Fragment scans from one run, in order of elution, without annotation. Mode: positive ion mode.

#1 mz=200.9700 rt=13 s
mz,intensity
72.0810,38
84.9597,57
129.1024,41
134.9988,224
141.1021,160
153.0094,121
162.9937,242
172.9779,77
190.9885,999
191.9895,111
200.9729,185

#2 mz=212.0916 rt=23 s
mz,intensity
70.0654,126
71.0494,75
87.0441,700
96.0442,126
108.0443,79
110.0603,51
126.0549,999
152.0708,88
166.0857,100
166.0977,216
167.0700,51
167.0815,63
176.0699,78
193.0965,104
194.0808,348
194.1168,116
195.1125,92
212.0890,929

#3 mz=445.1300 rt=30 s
mz,intensity
70.0654,101
71.0592,40
98.8814,47
295.6979,49
445.1316,999

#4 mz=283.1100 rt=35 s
mz,intensity
68.9082,20
70.0652,31
72.0811,60
84.0810,42
145.1009,30
211.1435,45
265.1551,32
283.1135,999

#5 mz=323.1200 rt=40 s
mz,intensity
111.9320,51
167.0596,49
305.1501,98
323.1204,999

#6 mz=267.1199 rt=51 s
mz,intensity
70.0654,66
83.0905,58
84.9595,59
151.0391,302
193.8781,56
199.0635,73
238.9839,63
249.0429,65
267.1174,999

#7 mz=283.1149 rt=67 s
mz,intensity
77.9659,33
218.1545,38
283.1152,999

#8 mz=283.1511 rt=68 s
mz,intensity
183.0998,26
202.1434,22
225.0743,37
283.1514,999

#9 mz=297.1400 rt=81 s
mz,intensity
67.9631,27
93.8847,28
151.0475,55
152.0316,55
169.0588,124
191.1177,61
237.1573,28
248.0195,28
279.1308,158
280.1161,36
297.1401,999

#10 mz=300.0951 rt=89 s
mz,intensity
50.0175,37
77.9894,39
81.9287,42
157.9845,47
251.1259,97
253.8291,51
271.7030,52
281.1356,191
300.0951,999

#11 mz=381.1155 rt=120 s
mz,intensity
74.9562,47
322.3372,65
349.8825,56
381.1132,999

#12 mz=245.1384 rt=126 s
mz,intensity
86.0965,999
107.0864,72
109.0999,64
223.0233,53

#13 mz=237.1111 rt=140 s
mz,intensity
69.0339,80
93.0698,101
95.0491,92
99.0441,111
109.0649,87
111.0801,76
121.0648,104
125.0595,87
135.0443,507
145.1016,98
149.0963,219
159.0804,291
163.0756,120
173.0962,237
177.0908,685
191.1052,411
219.1019,436
237.1086,999

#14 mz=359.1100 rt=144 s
mz,intensity
67.9572,38
86.0961,44
162.0285,233
204.0361,48
302.7260,53
359.1109,999

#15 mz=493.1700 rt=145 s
mz,intensity
59.9691,39
74.0484,44
88.9001,42
191.9169,56
205.0472,999
266.0765,196
375.6501,58
493.1677,733

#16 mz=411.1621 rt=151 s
mz,intensity
59.9898,71
185.0416,125
248.1013,533
249.1092,694
260.1512,193
278.1601,999
279.1636,229
380.1456,121
393.1931,120

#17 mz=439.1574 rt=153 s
mz,intensity
60.0010,28
70.0653,26
103.9888,31
183.0649,125
366.8920,32
381.3755,38
439.1511,999

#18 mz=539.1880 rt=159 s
mz,intensity
175.0365,589
274.1921,19
386.8985,18
539.1893,999

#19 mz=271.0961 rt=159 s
mz,intensity
91.0543,158
119.0491,175
121.0640,80
137.0586,77
141.0691,91
153.0695,170
155.0858,154
165.0699,704
181.0638,133
183.0805,637
193.0643,277
211.0753,616
212.0802,85
221.0600,183
239.0702,138
242.0924,91
243.0993,85
271.0944,999

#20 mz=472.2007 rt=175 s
mz,intensity
70.0653,37
88.0056,32
91.9162,30
158.0830,68
159.1259,31
297.8593,34
319.0663,35
358.2584,35
418.4614,33
454.1891,318
472.2012,999

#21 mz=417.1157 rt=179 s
mz,intensity
60.0630,26
78.9385,39
93.0417,38
97.0294,37
107.0491,56
145.0649,171
167.0701,610
168.0717,39
173.0598,359
179.9161,35
181.0497,526
201.0552,60
205.0852,57
218.0595,55
219.0656,41
220.0341,85
233.0810,419
417.1115,999

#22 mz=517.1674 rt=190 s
mz,intensity
54.9699,46
59.0112,55
87.0441,144
109.9440,62
189.0517,91
234.0866,78
240.2072,62
250.0802,100
251.0868,86
442.3261,64
482.5732,76
517.1680,999

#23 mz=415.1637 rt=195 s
mz,intensity
227.0590,261
245.0697,999
246.0734,44
250.1429,43
263.0801,520
415.1642,236

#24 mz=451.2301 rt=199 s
mz,intensity
64.0880,17
71.0491,14
83.0857,17
99.0439,16
123.0810,17
125.0606,17
125.0959,15
137.0600,32
167.0690,18
181.0496,35
208.0719,20
225.0746,20
246.8072,20
277.1389,16
433.2158,47
451.2242,999

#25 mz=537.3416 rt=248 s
mz,intensity
55.0545,61
71.0494,58
81.0698,71
93.0702,64
95.0490,91
95.0854,79
107.0854,136
109.0643,91
121.1015,64
123.0803,108
125.0956,106
137.0957,79
151.0750,57
399.7290,64
537.3495,999

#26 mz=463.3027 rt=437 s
mz,intensity
55.0547,80
69.0705,76
81.0699,115
93.0698,102
95.0855,82
97.0650,56
107.0854,105
109.1008,55
121.1007,81
125.0966,65
133.1012,49
135.1170,73
149.0957,47
163.1131,53
212.1054,48
333.2814,61
453.1191,56
463.3019,999

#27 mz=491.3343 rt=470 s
mz,intensity
67.0547,86
69.0701,62
81.0700,118
93.0694,70
95.0856,242
97.1014,70
107.0858,83
109.1016,106
125.0597,74
149.0958,73
161.1319,81
163.1142,63
209.1171,138
211.0939,104
225.1136,64
491.3330,999

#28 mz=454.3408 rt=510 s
mz,intensity
57.0703,43
67.0545,36
71.0857,62
81.0700,71
83.0859,42
95.0854,77
97.1012,64
107.0855,72
125.0958,56
172.0493,104
266.7969,51
305.2852,49
316.7281,50
399.4219,44
454.3407,999

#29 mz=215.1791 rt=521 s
mz,intensity
74.0967,75
133.9295,157
151.9405,999
215.1797,520

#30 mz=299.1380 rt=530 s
mz,intensity
69.4644,46
271.1440,201
299.1387,999

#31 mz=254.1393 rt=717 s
mz,intensity
51.9120,54
51.9381,74
137.1134,76
213.1133,117
230.8916,120
231.8989,153
254.1391,999

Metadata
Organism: Homo sapiens
MS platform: Q Exactive
Treatment: baseline (normal sleep)
Extract: ethanol-water (9:1)
Material: stool
Time: visit 1
Method: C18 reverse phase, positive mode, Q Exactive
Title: ONR Primary - Stool
